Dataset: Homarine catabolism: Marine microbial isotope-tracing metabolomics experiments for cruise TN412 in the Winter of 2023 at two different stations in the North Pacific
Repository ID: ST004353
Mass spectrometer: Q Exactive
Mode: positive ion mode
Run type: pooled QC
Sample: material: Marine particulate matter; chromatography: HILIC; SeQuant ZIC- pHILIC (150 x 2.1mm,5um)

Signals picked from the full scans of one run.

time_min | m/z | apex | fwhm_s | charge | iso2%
20.72 | 122.007 | 1.5e5 | 384 | - | -
20.72 | 98.978 | 3.9e4 | 47 | - | -
20.72 | 234.185 | 3.2e4 | 26 | - | -
20.73 | 110.072 | 5.9e4 | 58 | - | -
20.73 | 73.532 | 5.0e4 | 28 | - | -
20.75 | 502.915 | 5.6e4 | 22 | - | -
20.75 | 118.986 | 3.2e4 | 45 | - | -
20.75 | 101.060 | 2.9e4 | 81 | - | -
20.76 | 83.061 | 1.6e5 | 4 | - | -
20.76 | 77.039 | 5.5e4 | 10 | - | -
20.81 | 308.990 | 4.5e4 | 92 | - | -
20.83 | 98.072 | 2.5e5 | 9 | - | -
20.83 | 94.546 | 1.5e5 | 17 | - | -
20.86 | 102.092 | 1.2e5 | 87 | - | -
20.94 | 112.051 | 3.5e4 | 91 | - | -
20.95 | 499.952 | 3.2e4 | 93 | - | -
20.95 | 156.983 | 3.0e4 | 58 | - | -
20.97 | 118.035 | 2.4e5 | 28 | - | -
20.97 | 98.072 | 2.4e5 | 11 | - | -
21.01 | 77.039 | 5.3e4 | 8 | - | -
21.01 | 73.532 | 5.0e4 | 20 | - | -
21.04 | 96.089 | 8.0e4 | 113 | - | -
21.04 | 83.038 | 8.0e4 | 5 | - | -
21.04 | 124.051 | 3.6e4 | 11 | - | -
21.06 | 94.546 | 1.2e5 | 16 | - | -
21.11 | 392.288 | 2.9e4 | 19 | - | -
21.12 | 169.122 | 3.8e4 | 20 | - | -
21.12 | 215.164 | 3.0e4 | 63 | - | -
21.15 | 75.056 | 2.7e5 | 13 | - | -
21.17 | 626.910 | 3.1e4 | 14 | - | -
21.18 | 523.896 | 3.1e4 | 104 | - | -
21.21 | 182.024 | 2.9e4 | 58 | - | -
21.23 | 95.050 | 2.5e5 | 14 | - | -
21.23 | 60.045 | 2.2e5 | 118 | - | -
21.23 | 192.954 | 3.1e4 | 14 | - | -
21.26 | 75.056 | 2.7e5 | 8 | - | -
21.26 | 94.546 | 1.2e5 | 18 | - | -
21.26 | 192.990 | 3.1e4 | 15 | - | -
21.29 | 90.526 | 3.4e4 | 14 | - | -
21.29 | 87.092 | 3.1e4 | 10 | - | -
21.31 | 103.087 | 7.9e4 | 5 | - | -
21.32 | 104.071 | 2.6e5 | 30 | 1 | -
21.32 | 85.077 | 1.3e5 | 9 | - | -
21.32 | 167.047 | 8.5e4 | 63 | - | -
21.32 | 152.047 | 4.5e4 | 20 | - | -
21.34 | 84.056 | 1.1e5 | 90 | - | -
21.34 | 123.007 | 3.0e4 | 15 | - | -
21.37 | 77.039 | 6.3e4 | 60 | - | -
21.46 | 94.546 | 1.3e5 | 21 | - | -
21.46 | 110.072 | 7.6e4 | 25 | - | -
21.54 | 86.097 | 3.7e4 | 10 | - | -
21.54 | 117.989 | 3.0e4 | 25 | - | -
21.57 | 176.093 | 5.4e4 | 252 | - | -
21.58 | 118.087 | 2.9e5 | 16 | - | -
21.58 | 104.071 | 2.6e5 | 10 | - | -
21.58 | 712.879 | 2.9e4 | 36 | - | -
21.63 | 71.030 | 3.6e4 | 36 | - | -
21.65 | 75.056 | 2.8e5 | 20 | - | -
21.65 | 118.035 | 2.6e5 | 75 | - | -
21.66 | 98.072 | 2.8e5 | 19 | 1 | -
21.66 | 95.050 | 2.4e5 | 20 | - | -
21.68 | 85.077 | 9.0e4 | 10 | - | -
21.68 | 397.971 | 2.9e4 | 18 | - | -
21.69 | 75.056 | 2.6e5 | 4 | - | -
21.69 | 106.087 | 3.8e4 | 14 | - | -
21.72 | 86.061 | 1.2e5 | 209 | - | -
21.72 | 112.062 | 4.3e4 | 20 | - | -
21.74 | 414.981 | 8.1e4 | 267 | - | -
21.76 | 199.181 | 3.4e4 | 92 | - | -
21.76 | 129.077 | 2.9e4 | 172 | - | -
21.80 | 99.532 | 2.9e4 | 14 | - | -
21.82 | 104.071 | 2.6e5 | 64 | 1 | -
21.83 | 120.024 | 5.9e4 | 118 | - | -
21.85 | 74.061 | 2.4e5 | 73 | - | -
21.86 | 116.989 | 1.1e5 | 62 | - | -
21.86 | 103.087 | 6.0e4 | 5 | - | -
21.88 | 92.037 | 1.7e5 | 118 | - | -
21.88 | 85.077 | 1.5e5 | 5 | - | -
21.88 | 83.038 | 7.8e4 | 33 | - | -
22.02 | 75.056 | 3.1e5 | 25 | - | -
22.02 | 167.047 | 8.8e4 | 59 | - | -
22.05 | 95.044 | 1.9e5 | 148 | - | -
22.05 | 94.546 | 1.5e5 | 45 | - | -
22.05 | 165.071 | 1.3e5 | 68 | - | -
22.05 | 184.029 | 5.3e4 | 26 | - | -
22.07 | 111.040 | 3.2e4 | 10 | - | -
22.08 | 178.986 | 3.3e4 | 60 | - | -
22.12 | 138.027 | 3.3e4 | 48 | - | -
22.13 | 88.076 | 2.0e5 | 122 | - | -
22.13 | 241.019 | 1.9e5 | 455 | - | -
22.13 | 182.078 | 5.7e4 | 24 | - | -
22.13 | 180.044 | 4.5e4 | 9 | - | -
22.13 | 166.071 | 4.1e4 | 53 | - | -
22.15 | 139.988 | 2.9e4 | 20 | - | -
22.19 | 197.009 | 1.3e5 | 135 | - | -
22.19 | 327.001 | 2.9e4 | 35 | - | -
22.21 | 240.022 | 1.9e5 | 458 | - | -
22.21 | 112.062 | 8.8e4 | 11 | - | -
22.21 | 97.040 | 5.4e4 | 37 | - | -
22.21 | 120.056 | 3.0e4 | 25 | - | -
22.23 | 96.056 | 3.8e4 | 31 | - | -
22.27 | 85.077 | 1.9e5 | 4 | - | -
22.27 | 103.087 | 1.2e5 | 4 | - | -
22.27 | 101.071 | 8.2e4 | 24 | - | -
22.27 | 119.082 | 5.2e4 | 9 | - | -
22.27 | 87.092 | 2.8e4 | 22 | - | -
22.29 | 74.061 | 2.8e5 | 10 | - | -
22.29 | 114.559 | 3.1e4 | 20 | - | -
22.29 | 523.896 | 2.9e4 | 34 | - | -
22.30 | 70.066 | 7.0e4 | 24 | - | -
22.32 | 88.076 | 2.2e5 | 23 | - | -
22.32 | 99.056 | 1.0e5 | 51 | - | -
22.33 | 113.071 | 1.1e5 | 79 | - | -
22.33 | 122.072 | 9.3e4 | 42 | - | -
22.33 | 123.067 | 5.7e4 | 145 | - | -
22.35 | 108.056 | 3.4e4 | 21 | - | -
22.38 | 75.100 | 4.3e4 | 44 | - | -
22.38 | 223.097 | 3.8e4 | 132 | - | -
22.44 | 74.061 | 2.0e5 | 7 | - | -
22.46 | 111.067 | 5.5e4 | 78 | - | -
22.49 | 118.035 | 2.6e5 | 17 | - | -
22.49 | 144.982 | 1.0e5 | 34 | - | -
22.49 | 77.039 | 6.2e4 | 13 | - | -
22.49 | 167.107 | 3.3e4 | 7 | - | -
22.51 | 143.055 | 4.7e4 | 132 | - | -
22.52 | 102.034 | 3.4e4 | 23 | - | -
22.52 | 398.968 | 3.0e4 | 23 | - | -
22.52 | 114.559 | 2.9e4 | 25 | - | -
22.57 | 259.021 | 3.5e4 | 11 | - | -
22.60 | 74.061 | 2.3e5 | 12 | - | -
22.60 | 370.991 | 3.2e4 | 64 | - | -
22.61 | 69.045 | 2.5e5 | 5 | - | -
22.61 | 87.092 | 2.3e5 | 6 | - | -
22.61 | 88.076 | 2.2e5 | 60 | - | -
22.61 | 101.071 | 2.1e5 | 4 | - | -
22.61 | 120.973 | 1.9e5 | 4 | - | -
22.61 | 73.077 | 1.8e5 | 4 | - | -
22.61 | 97.077 | 1.5e5 | 4 | - | -
22.61 | 94.546 | 1.3e5 | 31 | - | -
22.61 | 102.067 | 1.3e5 | 5 | - | -
22.61 | 117.066 | 1.2e5 | 4 | - | -
22.61 | 140.082 | 1.1e5 | 4 | - | -
22.61 | 114.067 | 1.1e5 | 4 | - | -
22.61 | 76.076 | 1.0e5 | 6 | - | -
22.61 | 117.103 | 8.1e4 | 9 | - | -
22.61 | 81.045 | 7.7e4 | 4 | - | -
22.61 | 103.087 | 7.1e4 | 6 | - | -
22.61 | 111.092 | 7.0e4 | 4 | - | -
22.61 | 89.071 | 6.8e4 | 4 | - | -
22.61 | 127.087 | 6.7e4 | 4 | - | -
22.61 | 123.007 | 6.5e4 | 6 | - | -
22.61 | 112.051 | 6.4e4 | 13 | - | -
22.61 | 100.051 | 6.2e4 | 6 | - | -
22.61 | 116.082 | 5.9e4 | 6 | - | -
22.61 | 124.004 | 5.9e4 | 5 | - | -
22.61 | 223.987 | 5.9e4 | 48 | - | -
22.61 | 80.980 | 5.8e4 | 7 | - | -
22.61 | 91.051 | 5.6e4 | 5 | - | -
22.61 | 156.077 | 5.5e4 | 5 | - | -
22.61 | 100.040 | 4.1e4 | 28 | - | -
22.61 | 153.077 | 3.8e4 | 4 | - | -
22.61 | 115.050 | 3.7e4 | 4 | - | -
22.61 | 99.092 | 3.2e4 | 5 | - | -
22.61 | 102.128 | 3.0e4 | 35 | - | -
22.61 | 149.082 | 2.9e4 | 10 | - | -
22.71 | 98.072 | 2.6e5 | 5 | - | -
22.72 | 118.035 | 2.9e5 | 9 | - | -
22.74 | 143.040 | 1.3e5 | 221 | - | -
22.79 | 112.062 | 1.0e5 | 9 | - | -
22.79 | 501.914 | 7.8e4 | 72 | - | -
22.83 | 104.071 | 2.6e5 | 9 | 1 | -
22.86 | 96.045 | 5.3e4 | 25 | - | -
22.86 | 102.013 | 5.1e4 | 83 | - | -
22.88 | 75.056 | 2.7e5 | 14 | - | -
22.88 | 259.148 | 6.1e4 | 78 | - | -
22.88 | 352.980 | 5.3e4 | 171 | - | -
22.91 | 181.939 | 3.3e4 | 19 | - | -
22.92 | 74.061 | 2.3e5 | 13 | - | -
22.94 | 94.546 | 1.3e5 | 15 | - | -
22.96 | 111.092 | 3.2e5 | 3 | - | -
22.96 | 75.056 | 3.1e5 | 10 | - | -
22.96 | 104.071 | 2.4e5 | 15 | - | -
22.96 | 140.082 | 1.6e5 | 4 | - | -
22.96 | 122.072 | 1.6e5 | 9 | - | -
22.96 | 95.061 | 1.6e5 | 5 | - | -
22.96 | 99.056 | 1.5e5 | 24 | - | -
22.96 | 110.072 | 1.5e5 | 21 | - | -
22.96 | 112.087 | 1.3e5 | 4 | - | -
22.96 | 111.056 | 1.2e5 | 15 | - | -
22.96 | 117.103 | 1.0e5 | 4 | - | -
22.96 | 125.071 | 1.0e5 | 10 | - | -
22.96 | 109.076 | 9.7e4 | 4 | - | -
22.96 | 114.067 | 9.4e4 | 4 | - | -
22.96 | 83.038 | 8.9e4 | 4 | - | -
22.96 | 126.103 | 8.9e4 | 8 | - | -
22.96 | 127.087 | 8.5e4 | 5 | - | -
22.96 | 117.066 | 8.5e4 | 5 | - | -
22.96 | 126.066 | 8.2e4 | 9 | - | -
22.96 | 136.087 | 7.7e4 | 6 | - | -
22.96 | 137.082 | 7.7e4 | 7 | - | -
22.96 | 138.066 | 6.9e4 | 4 | - | -
22.96 | 152.082 | 5.6e4 | 9 | - | -
22.96 | 129.066 | 5.1e4 | 6 | - | -
22.96 | 108.056 | 5.0e4 | 9 | - | -
22.96 | 149.082 | 4.6e4 | 9 | - | -
22.96 | 124.051 | 4.5e4 | 140 | - | -
22.96 | 156.077 | 4.2e4 | 9 | - | -
22.96 | 151.098 | 3.7e4 | 8 | - | -
22.96 | 143.082 | 3.6e4 | 9 | - | -
22.96 | 166.098 | 3.4e4 | 5 | - | -
22.96 | 102.128 | 3.3e4 | 15 | - | -
22.97 | 87.092 | 1.9e5 | 7 | - | -
22.97 | 69.045 | 1.3e5 | 6 | - | -
22.97 | 73.077 | 1.3e5 | 6 | - | -
22.97 | 101.071 | 1.3e5 | 11 | - | -
22.97 | 85.077 | 1.2e5 | 21 | - | -
22.97 | 128.082 | 5.5e4 | 8 | - | -
22.97 | 102.067 | 5.5e4 | 4 | - | -
22.97 | 85.040 | 3.9e4 | 8 | - | -
22.97 | 116.082 | 3.9e4 | 7 | - | -
22.97 | 416.979 | 3.6e4 | 49 | - | -
22.97 | 130.098 | 3.5e4 | 5 | - | -
22.97 | 126.035 | 2.9e4 | 55 | - | -
22.99 | 141.005 | 1.4e5 | 75 | - | -
22.99 | 83.038 | 1.2e5 | 15 | - | -
23.04 | 353.981 | 3.1e4 | 22 | - | -
23.05 | 142.061 | 6.4e4 | 156 | - | -
23.05 | 233.981 | 3.2e4 | 51 | - | -
23.08 | 99.041 | 4.2e4 | 14 | - | -
23.14 | 118.087 | 2.5e5 | 13 | - | -
23.14 | 144.052 | 3.1e4 | 47 | - | -
23.16 | 74.061 | 3.1e5 | 26 | - | -
23.16 | 457.924 | 3.2e4 | 36 | - | -
23.19 | 227.018 | 1.3e5 | 111 | - | -
23.19 | 218.003 | 8.6e4 | 55 | - | -
23.19 | 270.012 | 6.0e4 | 133 | - | -
23.19 | 197.995 | 5.4e4 | 61 | - | -
23.19 | 127.075 | 2.9e4 | 63 | - | -
23.21 | 226.021 | 1.2e5 | 67 | - | -
23.21 | 231.983 | 8.0e4 | 181 | - | -
23.21 | 92.037 | 4.3e4 | 14 | - | -
23.21 | 477.933 | 3.0e4 | 48 | - | -
23.22 | 85.077 | 2.1e5 | 4 | - | -
23.22 | 119.082 | 3.7e4 | 18 | - | -
23.24 | 75.056 | 2.3e5 | 22 | - | -
23.24 | 604.895 | 4.5e4 | 19 | - | -
23.24 | 255.986 | 3.2e4 | 24 | - | -
23.25 | 160.013 | 2.2e5 | 77 | - | -
23.25 | 605.893 | 4.5e4 | 26 | - | -
23.25 | 240.998 | 3.8e4 | 55 | - | -
23.25 | 284.988 | 3.2e4 | 89 | - | -
23.27 | 83.038 | 1.0e5 | 9 | - | -
23.27 | 215.089 | 8.0e4 | 8 | - | -
23.27 | 173.993 | 5.4e4 | 45 | - | -
23.28 | 116.989 | 2.1e5 | 58 | - | -
23.28 | 216.006 | 2.0e5 | 60 | - | -
23.28 | 87.092 | 1.1e5 | 8 | - | -
23.28 | 69.045 | 8.7e4 | 6 | - | -
23.28 | 136.997 | 7.2e4 | 48 | - | -
23.28 | 184.057 | 5.1e4 | 68 | - | -
23.28 | 76.076 | 3.8e4 | 6 | - | -
23.28 | 475.935 | 3.8e4 | 61 | - | -
23.28 | 62.982 | 3.7e4 | 7 | - | -
23.28 | 219.004 | 2.9e4 | 9 | - | -
23.30 | 134.999 | 2.6e5 | 27 | - | -
23.30 | 269.011 | 2.2e5 | 476 | - | -
23.30 | 142.002 | 1.4e5 | 60 | - | -
23.30 | 114.956 | 1.2e5 | 58 | - | -
23.30 | 98.978 | 7.4e4 | 50 | - | -
23.30 | 118.986 | 7.0e4 | 25 | - | -
23.30 | 117.989 | 6.2e4 | 44 | - | -
23.30 | 174.979 | 4.3e4 | 41 | - | -
23.30 | 224.037 | 4.2e4 | 58 | - | -
23.30 | 415.982 | 4.0e4 | 47 | - | -
23.31 | 314.002 | 1.1e5 | 62 | - | -
23.31 | 217.006 | 8.4e4 | 61 | - | -
23.31 | 192.990 | 6.7e4 | 24 | - | -
23.31 | 603.894 | 5.0e4 | 32 | - | -
23.31 | 329.964 | 4.2e4 | 35 | - | -
23.33 | 168.044 | 1.3e5 | 71 | - | -
23.35 | 118.087 | 2.0e5 | 49 | - | -
23.35 | 167.047 | 1.0e5 | 68 | - | -
23.36 | 314.997 | 9.6e4 | 121 | - | -
23.36 | 200.042 | 9.0e4 | 107 | - | -
23.36 | 201.039 | 8.9e4 | 112 | - | -
23.36 | 271.008 | 6.6e4 | 52 | - | -
23.36 | 161.013 | 3.8e4 | 50 | - | -
23.36 | 203.007 | 2.9e4 | 47 | - | -
23.38 | 60.045 | 2.9e5 | 98 | - | -
23.38 | 159.016 | 2.1e5 | 71 | - | -
23.38 | 155.982 | 2.1e5 | 407 | 1 | 17
23.38 | 73.532 | 6.7e4 | 50 | - | -
23.38 | 153.010 | 3.7e4 | 49 | - | -
23.39 | 94.546 | 1.3e5 | 31 | - | -
23.39 | 182.024 | 3.0e4 | 65 | - | -
23.41 | 176.026 | 1.4e5 | 62 | - | -
23.41 | 151.035 | 1.2e5 | 71 | - | -
23.41 | 116.002 | 8.7e4 | 83 | - | -
23.41 | 190.957 | 7.9e4 | 69 | - | -
23.41 | 99.041 | 6.2e4 | 50 | - | -
23.41 | 503.912 | 5.0e4 | 13 | - | -
23.41 | 177.026 | 4.2e4 | 29 | - | -
23.42 | 285.974 | 3.7e4 | 48 | - | -
23.44 | 74.061 | 2.9e5 | 6 | - | -
23.44 | 132.966 | 1.1e5 | 60 | - | -
23.44 | 112.062 | 8.6e4 | 15 | - | -
23.44 | 523.896 | 3.0e4 | 26 | - | -
23.45 | 95.086 | 3.0e5 | 6 | - | -
23.45 | 98.072 | 2.5e5 | 13 | - | -
23.45 | 128.954 | 1.4e5 | 3 | - | -
23.45 | 69.045 | 1.3e5 | 4 | - | -
23.45 | 87.092 | 9.0e4 | 6 | - | -
23.47 | 144.031 | 5.5e4 | 61 | - | -
23.48 | 77.039 | 1.0e5 | 55 | - | -
23.48 | 136.000 | 7.1e4 | 59 | - | -
23.50 | 134.999 | 2.5e5 | 32 | - | -
23.50 | 118.986 | 5.9e4 | 19 | - | -
23.50 | 392.288 | 2.8e4 | 23 | - | -
23.51 | 100.076 | 1.7e5 | 202 | - | -
23.51 | 94.547 | 1.2e5 | 13 | - | -
23.51 | 318.112 | 1.1e5 | 124 | - | -
23.51 | 165.051 | 4.0e4 | 56 | - | -
23.53 | 95.086 | 2.9e5 | 14 | - | -
23.55 | 203.994 | 5.3e4 | 65 | - | -
23.55 | 201.021 | 4.6e4 | 39 | - | -
23.56 | 289.984 | 5.5e4 | 50 | - | -
23.58 | 125.020 | 1.9e5 | 74 | 1 | -
23.58 | 145.028 | 7.2e4 | 44 | - | -
23.58 | 197.962 | 3.2e4 | 15 | - | -
23.59 | 228.069 | 1.9e5 | 136 | - | -
23.59 | 140.997 | 5.2e4 | 67 | - | -
23.59 | 307.957 | 3.5e4 | 20 | - | -
23.61 | 247.983 | 4.3e4 | 75 | - | -
23.61 | 99.532 | 3.5e4 | 33 | - | -
23.61 | 127.075 | 3.0e4 | 8 | - | -
23.62 | 94.546 | 1.2e5 | 27 | - | -
23.62 | 196.961 | 5.8e4 | 25 | - | -
23.62 | 319.114 | 3.5e4 | 69 | - | -
23.62 | 76.076 | 3.1e4 | 25 | - | -
23.64 | 238.988 | 8.5e4 | 29 | - | -
23.64 | 91.042 | 4.3e4 | 37 | - | -
23.64 | 127.017 | 3.2e4 | 33 | - | -
23.65 | 120.033 | 1.1e5 | 58 | - | -
23.65 | 62.982 | 8.2e4 | 6 | - | -
23.65 | 178.023 | 4.7e4 | 33 | - | -
23.65 | 202.005 | 3.9e4 | 41 | - | -
23.67 | 120.024 | 1.1e5 | 78 | - | -
23.67 | 110.072 | 7.9e4 | 35 | - | -
23.67 | 111.092 | 6.6e4 | 9 | - | -
23.67 | 267.977 | 6.5e4 | 28 | - | -
23.67 | 98.991 | 6.1e4 | 7 | - | -
23.67 | 130.061 | 3.8e4 | 27 | - | -
23.67 | 109.076 | 2.9e4 | 36 | - | -
23.68 | 75.056 | 2.7e5 | 18 | - | -
23.68 | 98.072 | 2.7e5 | 20 | - | -
23.68 | 103.087 | 1.4e5 | 6 | - | -
23.68 | 119.082 | 8.1e4 | 4 | - | -
23.68 | 126.103 | 5.5e4 | 6 | - | -
23.68 | 112.087 | 5.4e4 | 6 | - | -
23.68 | 216.969 | 5.0e4 | 25 | - | -
23.70 | 102.029 | 4.0e4 | 57 | - | -
23.70 | 212.938 | 3.2e4 | 38 | - | -
23.72 | 237.987 | 2.0e5 | 35 | - | -
23.73 | 116.002 | 7.7e4 | 21 | - | -
23.73 | 239.985 | 7.6e4 | 30 | - | -
23.73 | 175.054 | 3.1e4 | 33 | - | -
23.73 | 116.107 | 2.8e4 | 28 | - | -
23.75 | 119.069 | 1.4e5 | 268 | - | -
23.75 | 214.971 | 1.0e5 | 29 | - | -
23.76 | 236.953 | 1.4e5 | 19 | - | -
23.79 | 75.056 | 2.7e5 | 5 | - | -
23.79 | 91.543 | 2.2e5 | 57 | - | -
23.79 | 83.038 | 1.4e5 | 11 | - | -
23.79 | 237.954 | 6.0e4 | 16 | - | -
23.81 | 140.004 | 2.9e5 | 8 | - | -
23.81 | 169.122 | 5.5e4 | 24 | - | -
23.81 | 128.019 | 5.1e4 | 13 | - | -
23.81 | 215.972 | 4.5e4 | 31 | - | -
23.81 | 159.062 | 4.1e4 | 40 | - | -
23.81 | 221.024 | 3.7e4 | 14 | - | -
23.81 | 195.975 | 3.5e4 | 15 | - | -
23.81 | 129.091 | 3.4e4 | 31 | - | -
23.81 | 142.048 | 3.2e4 | 40 | - | -
23.82 | 95.086 | 2.2e5 | 36 | - | -
23.82 | 302.925 | 1.1e5 | 14 | - | -
23.82 | 122.970 | 8.1e4 | 8 | - | -
23.82 | 328.904 | 5.7e4 | 12 | - | -
23.82 | 154.948 | 5.3e4 | 18 | - | -
23.82 | 224.988 | 3.7e4 | 23 | - | -
23.82 | 311.966 | 3.0e4 | 27 | - | -
23.82 | 304.248 | 2.9e4 | 45 | - | -
23.84 | 119.036 | 8.9e4 | 65 | - | -
23.84 | 179.997 | 8.3e4 | 29 | - | -
23.84 | 179.964 | 5.8e4 | 18 | - | -
23.84 | 238.951 | 5.8e4 | 18 | - | -
23.84 | 304.923 | 5.2e4 | 12 | - | -
23.84 | 303.959 | 4.7e4 | 16 | - | -
23.84 | 225.984 | 3.5e4 | 25 | - | -
23.85 | 245.969 | 3.0e4 | 19 | - | -
23.87 | 111.056 | 6.3e4 | 17 | - | -
